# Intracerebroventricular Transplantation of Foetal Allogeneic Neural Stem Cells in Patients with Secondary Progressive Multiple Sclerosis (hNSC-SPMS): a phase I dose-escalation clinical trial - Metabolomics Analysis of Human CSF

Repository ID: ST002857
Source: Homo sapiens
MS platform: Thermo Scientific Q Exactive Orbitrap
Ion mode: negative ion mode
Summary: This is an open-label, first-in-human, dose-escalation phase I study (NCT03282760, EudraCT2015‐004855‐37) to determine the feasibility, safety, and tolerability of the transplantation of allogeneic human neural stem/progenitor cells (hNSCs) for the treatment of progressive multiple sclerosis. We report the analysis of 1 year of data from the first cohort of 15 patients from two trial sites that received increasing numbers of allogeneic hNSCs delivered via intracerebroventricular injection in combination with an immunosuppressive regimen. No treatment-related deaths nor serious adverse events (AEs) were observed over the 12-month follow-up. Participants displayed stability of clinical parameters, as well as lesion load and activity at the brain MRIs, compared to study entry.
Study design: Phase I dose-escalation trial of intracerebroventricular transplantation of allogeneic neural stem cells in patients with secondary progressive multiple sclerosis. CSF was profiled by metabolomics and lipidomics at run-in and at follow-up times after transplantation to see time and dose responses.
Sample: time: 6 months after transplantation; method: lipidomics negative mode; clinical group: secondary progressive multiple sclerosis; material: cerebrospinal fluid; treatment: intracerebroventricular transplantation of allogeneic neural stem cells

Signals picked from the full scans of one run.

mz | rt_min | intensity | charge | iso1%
214.1084 | 3.71 | 7.7e3 | - | -
243.1795 | 3.71 | 7.4e3 | - | -
683.5841 | 3.72 | 2.5e4 | - | -
783.5485 | 3.72 | 1.0e4 | - | -
301.0242 | 3.72 | 7.5e3 | - | -
223.3755 | 3.72 | 2.3e4 | - | -
360.9771 | 3.72 | 8.3e3 | - | -
701.5420 | 3.73 | 5.7e4 | 1 | 58
340.2036 | 3.73 | 1.0e4 | - | -
185.0814 | 3.74 | 1.1e4 | - | -
764.5357 | 3.74 | 1.1e4 | - | -
154.9328 | 3.74 | 8.1e3 | - | -
673.5637 | 3.74 | 1.2e4 | - | -
674.5681 | 3.74 | 1.1e4 | - | -
691.5663 | 3.74 | 1.0e4 | - | -
285.2711 | 3.74 | 8.9e3 | - | -
139.0502 | 3.74 | 7.8e3 | - | -
688.5810 | 3.75 | 4.6e4 | - | -
219.1137 | 3.75 | 9.4e3 | - | -
247.0138 | 3.75 | 9.1e3 | - | -
175.0870 | 3.75 | 8.6e3 | - | -
357.1416 | 3.75 | 8.2e3 | - | -
140.0819 | 3.75 | 6.5e3 | - | -
173.0813 | 3.76 | 1.2e4 | - | -
201.1129 | 3.76 | 9.9e3 | - | -
485.0039 | 3.76 | 9.8e3 | - | -
131.0702 | 3.76 | 9.7e3 | - | -
215.1287 | 3.76 | 8.4e3 | - | -
171.0657 | 3.76 | 8.3e3 | - | -
681.5517 | 3.76 | 8.1e3 | - | -
199.0973 | 3.76 | 8.0e3 | - | -
173.0925 | 3.77 | 2.3e4 | - | -
455.1660 | 3.77 | 1.2e4 | - | -
567.0065 | 3.77 | 1.0e4 | - | -
242.1398 | 3.77 | 1.0e4 | - | -
187.1082 | 3.77 | 1.0e4 | - | -
761.5615 | 3.78 | 7.8e4 | 1 | 56
704.5692 | 3.78 | 6.5e4 | 1 | 47
679.5482 | 3.78 | 5.2e4 | 1 | 50
737.5176 | 3.78 | 1.1e4 | - | -
468.2894 | 3.78 | 9.2e3 | - | -
161.0711 | 3.78 | 9.1e3 | - | -
171.0142 | 3.78 | 8.0e3 | - | -
687.5796 | 3.79 | 7.0e4 | - | -
678.5536 | 3.79 | 6.3e4 | - | -
689.5805 | 3.79 | 1.9e4 | - | -
845.6378 | 3.79 | 1.5e4 | - | -
218.9990 | 3.79 | 9.3e3 | - | -
327.1928 | 3.79 | 7.5e3 | - | -
357.0145 | 3.79 | 9.1e3 | - | -
162.0664 | 3.79 | 8.5e3 | - | -
719.1499 | 3.79 | 8.0e3 | - | -
723.5652 | 3.79 | 7.1e3 | - | -
706.5725 | 3.80 | 1.3e4 | - | -
194.0930 | 3.80 | 9.6e3 | - | -
194.1181 | 3.80 | 7.9e3 | - | -
196.1086 | 3.80 | 7.5e3 | - | -
273.9791 | 3.81 | 9.1e3 | - | -
306.2004 | 3.81 | 7.5e3 | - | -
716.6139 | 3.82 | 5.9e4 | - | -
391.1922 | 3.82 | 8.9e3 | - | -
414.1592 | 3.82 | 8.6e3 | - | -
152.0820 | 3.82 | 8.5e3 | - | -
763.5638 | 3.82 | 1.7e4 | - | -
187.1334 | 3.82 | 7.9e3 | - | -
846.6400 | 3.83 | 1.1e4 | - | -
729.6266 | 3.83 | 1.0e4 | - | -
169.0862 | 3.83 | 8.9e3 | - | -
497.1680 | 3.83 | 7.8e3 | - | -
156.9801 | 3.83 | 7.7e3 | - | -
142.0499 | 3.83 | 7.6e3 | - | -
715.6111 | 3.84 | 1.1e5 | - | -
479.2559 | 3.84 | 1.0e4 | - | -
233.1546 | 3.84 | 1.0e4 | - | -
265.9474 | 3.84 | 8.1e3 | - | -
139.0502 | 3.84 | 7.5e3 | - | -
747.5463 | 3.84 | 7.3e3 | - | -
145.0860 | 3.85 | 1.0e4 | - | -
377.9861 | 3.85 | 8.1e3 | - | -
167.1182 | 3.85 | 6.8e3 | - | -
717.6152 | 3.85 | 2.1e4 | - | -
207.0107 | 3.85 | 1.7e4 | - | -
196.1087 | 3.85 | 7.4e3 | - | -
240.1608 | 3.86 | 7.8e3 | - | -
425.2768 | 3.86 | 7.3e3 | - | -
243.1796 | 3.86 | 7.2e3 | - | -
286.0007 | 3.87 | 6.8e3 | - | -
339.3272 | 3.87 | 1.2e4 | - | -
237.1244 | 3.87 | 1.1e4 | - | -
221.0489 | 3.87 | 9.0e3 | - | -
195.9691 | 3.87 | 8.4e3 | - | -
243.1352 | 3.87 | 7.9e3 | - | -
848.6676 | 3.88 | 1.8e4 | 1 | 55
175.0870 | 3.88 | 8.0e3 | - | -
448.0654 | 3.88 | 7.4e3 | - | -
535.4047 | 3.89 | 1.2e4 | - | -
821.6485 | 3.90 | 1.8e4 | 1 | 73
860.7108 | 3.90 | 1.3e4 | - | -
905.6591 | 3.90 | 1.2e4 | - | -
270.2525 | 3.90 | 7.2e3 | - | -
220.1092 | 3.91 | 8.9e3 | - | -
1017.8571 | 3.92 | 1.1e4 | - | -
906.6615 | 3.92 | 9.2e3 | - | -
473.2188 | 3.92 | 8.6e3 | - | -
413.2226 | 3.92 | 7.6e3 | - | -
171.0768 | 3.92 | 1.1e4 | - | -
823.6475 | 3.92 | 1.0e4 | - | -
198.1244 | 3.92 | 9.2e3 | - | -
214.1893 | 3.92 | 7.9e3 | - | -
773.6349 | 3.93 | 2.5e4 | 1 | 58
292.0258 | 3.93 | 1.2e4 | - | -
214.1084 | 3.93 | 8.1e3 | - | -
279.1719 | 3.93 | 7.5e3 | - | -
223.3758 | 3.94 | 1.9e4 | - | -
222.6795 | 3.94 | 1.1e4 | - | -
454.1726 | 3.94 | 9.7e3 | - | -
301.0243 | 3.94 | 7.8e3 | - | -
205.9975 | 3.94 | 7.7e3 | - | -
371.1572 | 3.94 | 7.7e3 | - | -
126.0549 | 3.95 | 1.2e4 | - | -
408.2683 | 3.95 | 1.2e4 | - | -
502.2090 | 3.95 | 1.1e4 | - | -
432.1244 | 3.95 | 1.0e4 | - | -
183.1021 | 3.95 | 9.0e3 | - | -
259.1218 | 3.95 | 7.9e3 | - | -
204.1237 | 3.95 | 7.3e3 | - | -
353.2006 | 3.96 | 7.2e3 | - | -
202.0981 | 3.96 | 7.2e3 | - | -
391.3064 | 3.96 | 1.1e4 | - | -
200.1734 | 3.96 | 9.2e3 | - | -
243.1796 | 3.96 | 8.7e3 | - | -
135.0553 | 3.96 | 8.4e3 | - | -
240.1607 | 3.96 | 6.5e3 | - | -
161.0712 | 3.97 | 8.5e3 | - | -
237.0288 | 3.97 | 8.2e3 | - | -
194.0930 | 3.98 | 1.0e4 | - | -
292.2038 | 3.98 | 9.5e3 | - | -
285.2711 | 3.98 | 8.7e3 | - | -
167.0193 | 3.98 | 7.1e3 | - | -
1028.8988 | 3.99 | 1.1e4 | - | -
520.3924 | 3.99 | 9.7e3 | - | -
391.1922 | 3.99 | 9.6e3 | - | -
188.0824 | 3.99 | 9.6e3 | - | -
142.0499 | 3.99 | 8.7e3 | - | -
197.9298 | 3.99 | 8.1e3 | - | -
501.0880 | 4.00 | 9.4e3 | - | -
503.2025 | 4.00 | 8.6e3 | - | -
455.2027 | 4.00 | 6.4e3 | - | -
231.1348 | 4.01 | 2.6e4 | - | -
859.7082 | 4.01 | 2.1e4 | - | -
164.0709 | 4.01 | 9.2e3 | - | -
169.0862 | 4.01 | 9.2e3 | - | -
261.0295 | 4.01 | 7.5e3 | - | -
201.1128 | 4.01 | 7.3e3 | - | -
223.3756 | 4.01 | 1.7e4 | - | -
289.0327 | 4.01 | 8.4e3 | - | -
219.1137 | 4.01 | 8.3e3 | - | -
131.0702 | 4.01 | 8.2e3 | - | -
175.0870 | 4.01 | 7.9e3 | - | -
205.0978 | 4.01 | 7.8e3 | - | -
222.6795 | 4.02 | 1.2e4 | - | -
275.0455 | 4.02 | 1.0e4 | - | -
294.1827 | 4.02 | 7.5e3 | - | -
242.1399 | 4.03 | 9.3e3 | - | -
385.1732 | 4.03 | 8.4e3 | - | -
190.9855 | 4.03 | 8.0e3 | - | -
215.0926 | 4.03 | 7.3e3 | - | -
159.0767 | 4.03 | 1.7e4 | - | -
222.9886 | 4.03 | 1.0e4 | - | -
286.0005 | 4.03 | 8.2e3 | - | -
567.0065 | 4.04 | 1.0e4 | - | -
143.0816 | 4.04 | 8.0e3 | - | -
195.0771 | 4.05 | 8.7e3 | - | -
262.1564 | 4.05 | 8.7e3 | - | -
198.1243 | 4.05 | 8.3e3 | - | -
702.5432 | 4.05 | 8.0e3 | - | -
255.1718 | 4.05 | 7.9e3 | - | -
232.9649 | 4.06 | 2.1e4 | - | -
194.9813 | 4.06 | 7.5e3 | - | -
520.3925 | 4.06 | 8.7e3 | - | -
160.0971 | 4.06 | 7.4e3 | - | -
170.9104 | 4.06 | 6.6e3 | - | -
182.0929 | 4.07 | 1.0e4 | - | -
173.0813 | 4.07 | 9.9e3 | - | -
286.2029 | 4.07 | 9.2e3 | - | -
292.0258 | 4.07 | 9.0e3 | - | -
302.1977 | 4.07 | 8.7e3 | - | -
132.0556 | 4.07 | 6.6e3 | - | -
359.1507 | 4.07 | 6.5e3 | - | -
177.9812 | 4.07 | 6.4e3 | - | -
199.0458 | 4.08 | 1.1e4 | - | -
220.0138 | 4.08 | 1.0e4 | - | -
167.8336 | 4.08 | 9.8e3 | - | -
239.1589 | 4.08 | 8.2e3 | - | -
192.0774 | 4.08 | 6.2e3 | - | -
159.1018 | 4.09 | 9.4e3 | - | -
259.1219 | 4.09 | 8.6e3 | - | -
272.1508 | 4.09 | 8.4e3 | - | -
524.0815 | 4.09 | 8.3e3 | - | -
142.0863 | 4.09 | 7.7e3 | - | -
189.9790 | 4.09 | 3.4e4 | - | -
144.0657 | 4.09 | 2.8e4 | - | -
247.0138 | 4.09 | 1.0e4 | - | -
990.8384 | 4.09 | 9.4e3 | - | -
214.1893 | 4.09 | 6.7e3 | - | -
191.0821 | 4.10 | 1.1e4 | - | -
524.1123 | 4.10 | 9.1e3 | - | -
378.9848 | 4.10 | 7.7e3 | - | -
219.1138 | 4.11 | 8.3e3 | - | -
217.1191 | 4.12 | 1.5e4 | - | -
270.1464 | 4.12 | 1.1e4 | - | -
226.1083 | 4.12 | 9.0e3 | - | -
198.1244 | 4.12 | 8.0e3 | - | -
285.1137 | 4.12 | 7.5e3 | - | -
197.1179 | 4.12 | 7.3e3 | - | -
475.3834 | 4.12 | 9.0e3 | - | -
285.2711 | 4.12 | 8.5e3 | - | -
221.0490 | 4.12 | 8.4e3 | - | -
1098.9585 | 4.12 | 8.0e3 | - | -
292.0619 | 4.13 | 1.4e4 | - | -
164.9630 | 4.13 | 1.0e4 | - | -
234.1249 | 4.13 | 9.2e3 | - | -
145.0860 | 4.13 | 8.9e3 | - | -
282.2524 | 4.14 | 8.2e3 | - | -
455.2028 | 4.14 | 7.7e3 | - | -
1073.8468 | 4.14 | 7.4e3 | - | -
243.9532 | 4.15 | 7.1e3 | - | -
454.1726 | 4.15 | 9.5e3 | - | -
161.0712 | 4.15 | 7.9e3 | - | -
221.0669 | 4.16 | 1.2e4 | - | -
196.1087 | 4.16 | 7.5e3 | - | -
596.1022 | 4.16 | 7.4e3 | - | -
365.2190 | 4.17 | 1.1e4 | - | -
172.9935 | 4.17 | 1.1e4 | - | -
202.0982 | 4.17 | 1.0e4 | - | -
485.0038 | 4.17 | 9.7e3 | - | -
773.6347 | 4.17 | 8.6e3 | - | -
205.0979 | 4.17 | 7.7e3 | - | -
1016.8545 | 4.17 | 1.3e4 | - | -
262.1564 | 4.17 | 1.0e4 | - | -
448.0649 | 4.17 | 1.0e4 | - | -
188.0824 | 4.17 | 1.0e4 | - | -
152.0820 | 4.17 | 9.1e3 | - | -
235.1451 | 4.17 | 8.6e3 | - | -
147.0554 | 4.18 | 8.7e3 | - | -
195.0771 | 4.18 | 8.7e3 | - | -
160.0970 | 4.18 | 8.0e3 | - | -
702.5439 | 4.19 | 1.1e4 | - | -
184.1337 | 4.19 | 8.5e3 | - | -
189.1126 | 4.19 | 7.0e3 | - | -
233.1547 | 4.19 | 8.3e3 | - | -
231.0905 | 4.20 | 1.1e4 | - | -
200.1288 | 4.20 | 1.0e4 | - | -
221.0489 | 4.20 | 9.2e3 | - | -
188.9712 | 4.21 | 1.0e4 | - | -
227.9731 | 4.22 | 8.7e3 | - | -
143.0815 | 4.22 | 8.0e3 | - | -
190.9855 | 4.22 | 9.9e3 | - | -
534.3548 | 4.23 | 1.2e4 | - | -
261.0295 | 4.23 | 1.0e4 | - | -
173.0813 | 4.23 | 9.6e3 | - | -
135.0553 | 4.23 | 7.7e3 | - | -
253.1559 | 4.24 | 9.2e3 | - | -
240.1607 | 4.26 | 7.7e3 | - | -
365.1646 | 4.26 | 1.7e4 | - | -
205.1594 | 4.26 | 1.0e4 | - | -
164.0709 | 4.26 | 9.2e3 | - | -
194.9813 | 4.26 | 8.4e3 | - | -
282.2525 | 4.26 | 8.0e3 | - | -
471.3005 | 4.27 | 2.0e4 | - | -
278.1882 | 4.27 | 1.8e4 | - | -
989.8355 | 4.27 | 1.1e4 | 1 | 87
413.2227 | 4.27 | 8.3e3 | - | -
270.2524 | 4.27 | 8.3e3 | - | -
182.0929 | 4.27 | 7.2e3 | - | -
953.8595 | 4.28 | 6.7e4 | 1 | 75
1098.9590 | 4.28 | 1.2e4 | - | -
284.1621 | 4.28 | 8.8e3 | - | -
329.2886 | 4.28 | 5.5e4 | - | -
227.1077 | 4.28 | 4.6e4 | 1 | 18
859.7073 | 4.28 | 8.9e3 | - | -
182.9295 | 4.29 | 1.0e5 | - | -
305.1978 | 4.29 | 8.7e4 | 1 | 13
173.8850 | 4.29 | 2.0e4 | - | -
468.2895 | 4.30 | 1.1e4 | - | -
1017.8575 | 4.30 | 9.3e3 | - | -
407.2659 | 4.31 | 4.5e4 | - | -
299.2594 | 4.31 | 1.6e4 | - | -
497.1676 | 4.31 | 9.4e3 | - | -
582.9808 | 4.31 | 7.8e3 | - | -
512.3621 | 4.31 | 7.7e3 | - | -
395.0695 | 4.31 | 6.9e3 | - | -
163.8395 | 4.32 | 3.3e4 | - | -
211.9530 | 4.32 | 2.0e4 | - | -
291.2005 | 4.32 | 6.6e4 | 1 | 17
330.2919 | 4.32 | 1.2e4 | - | -
162.0188 | 4.32 | 8.3e3 | - | -
547.4227 | 4.33 | 3.0e4 | - | -
375.2941 | 4.33 | 2.4e4 | - | -
511.3588 | 4.33 | 2.1e4 | - | -
239.0768 | 4.34 | 4.9e4 | - | -
437.2092 | 4.34 | 3.8e4 | - | -
467.2871 | 4.34 | 3.5e4 | - | -
535.4078 | 4.34 | 2.0e4 | - | -
418.1963 | 4.34 | 1.5e4 | - | -
212.9275 | 4.34 | 1.5e4 | - | -
646.1320 | 4.34 | 1.3e4 | - | -
520.3930 | 4.34 | 1.1e4 | - | -
704.5990 | 4.34 | 1.0e4 | - | -
207.1387 | 4.34 | 8.3e3 | - | -
412.1620 | 4.34 | 4.0e4 | - | -
343.1920 | 4.34 | 2.3e4 | - | -
443.2428 | 4.34 | 1.8e4 | - | -
223.3758 | 4.34 | 1.6e4 | - | -
167.8336 | 4.34 | 1.3e4 | - | -
183.1021 | 4.34 | 1.1e4 | - | -
449.2954 | 4.34 | 1.0e4 | - | -
196.8423 | 4.34 | 9.5e3 | - | -
673.0988 | 4.34 | 8.2e3 | - | -
156.9900 | 4.34 | 7.6e3 | - | -
413.1552 | 4.35 | 5.5e4 | - | -
155.9103 | 4.35 | 2.9e4 | - | -
200.9042 | 4.35 | 1.7e4 | - | -
279.0397 | 4.35 | 1.5e4 | - | -
1097.9563 | 4.35 | 1.3e4 | - | -
478.2173 | 4.35 | 1.3e4 | - | -
455.2026 | 4.35 | 1.1e4 | - | -
288.0311 | 4.36 | 7.8e4 | - | -
647.1306 | 4.36 | 1.7e4 | - | -
281.1250 | 4.36 | 1.6e4 | - | -
454.2089 | 4.36 | 1.2e4 | - | -
220.0138 | 4.36 | 1.0e4 | - | -
200.1288 | 4.36 | 9.1e3 | - | -
270.2525 | 4.36 | 8.8e3 | - | -
245.8950 | 4.37 | 3.2e4 | - | -
701.3342 | 4.37 | 2.5e4 | - | -
164.8389 | 4.37 | 1.9e4 | - | -
154.9329 | 4.37 | 1.5e4 | - | -
195.9691 | 4.37 | 1.2e4 | - | -
213.9260 | 4.37 | 1.1e4 | - | -
243.1796 | 4.37 | 9.1e3 | - | -
185.0814 | 4.37 | 9.0e3 | - | -
285.1137 | 4.37 | 8.7e3 | - | -
195.0772 | 4.37 | 7.7e3 | - | -
224.0321 | 4.37 | 7.3e4 | - | -
501.2056 | 4.37 | 3.6e4 | - | -
469.0298 | 4.37 | 3.3e4 | - | -
365.2664 | 4.37 | 2.1e4 | - | -
572.1127 | 4.37 | 1.8e4 | - | -
548.4252 | 4.37 | 1.2e4 | - | -
413.2226 | 4.37 | 1.0e4 | - | -
215.1288 | 4.37 | 1.0e4 | - | -
717.6138 | 4.37 | 9.2e3 | - | -
184.9267 | 4.38 | 4.7e4 | - | -
305.2161 | 4.38 | 2.1e4 | - | -
391.3169 | 4.38 | 1.8e4 | - | -
761.3913 | 4.38 | 1.7e4 | 1 | 60
218.8762 | 4.38 | 1.4e4 | - | -
320.9982 | 4.38 | 1.3e4 | - | -
239.1588 | 4.38 | 1.2e4 | - | -
159.1018 | 4.38 | 9.3e3 | - | -
567.2972 | 4.39 | 1.8e4 | - | -
425.2768 | 4.39 | 1.1e4 | - | -
321.0507 | 4.39 | 1.0e4 | - | -
233.1547 | 4.39 | 9.9e3 | - | -
194.9813 | 4.39 | 9.7e3 | - | -
187.1082 | 4.39 | 7.7e3 | - | -
165.8366 | 4.40 | 3.8e4 | - | -
191.8576 | 4.40 | 1.7e4 | - | -
596.1026 | 4.40 | 1.0e4 | - | -
773.6348 | 4.40 | 1.0e4 | - | -
275.0454 | 4.40 | 9.7e3 | - | -
193.8538 | 4.40 | 8.9e3 | - | -
301.1449 | 4.40 | 7.4e4 | - | -
265.1483 | 4.40 | 5.9e4 | - | -
387.0268 | 4.40 | 5.8e4 | - | -
453.1694 | 4.40 | 4.6e4 | - | -
179.9550 | 4.40 | 3.1e4 | - | -
162.8416 | 4.40 | 2.3e4 | - | -
1027.8966 | 4.40 | 1.7e4 | 1 | 82
455.1658 | 4.40 | 1.6e4 | - | -
391.1922 | 4.40 | 1.0e4 | - | -
269.0135 | 4.40 | 9.6e3 | - | -
225.1858 | 4.40 | 7.6e3 | - | -
297.1533 | 4.41 | 4.0e4 | - | -
500.0907 | 4.41 | 2.8e4 | - | -
485.0042 | 4.41 | 1.8e4 | - | -
191.0821 | 4.41 | 1.1e4 | - | -
388.1773 | 4.41 | 8.5e3 | - | -
227.1401 | 4.41 | 7.8e3 | - | -
526.2534 | 4.42 | 6.3e4 | - | -
195.9327 | 4.42 | 3.5e4 | - | -
502.2088 | 4.42 | 1.4e4 | - | -
594.3760 | 4.42 | 1.3e4 | - | -
371.1572 | 4.42 | 1.2e4 | - | -
554.3469 | 4.42 | 1.1e4 | - | -
379.0044 | 4.42 | 1.1e4 | - | -
375.0429 | 4.42 | 1.1e4 | - | -
166.8345 | 4.42 | 9.0e3 | - | -
126.9039 | 4.43 | 3.5e4 | - | -
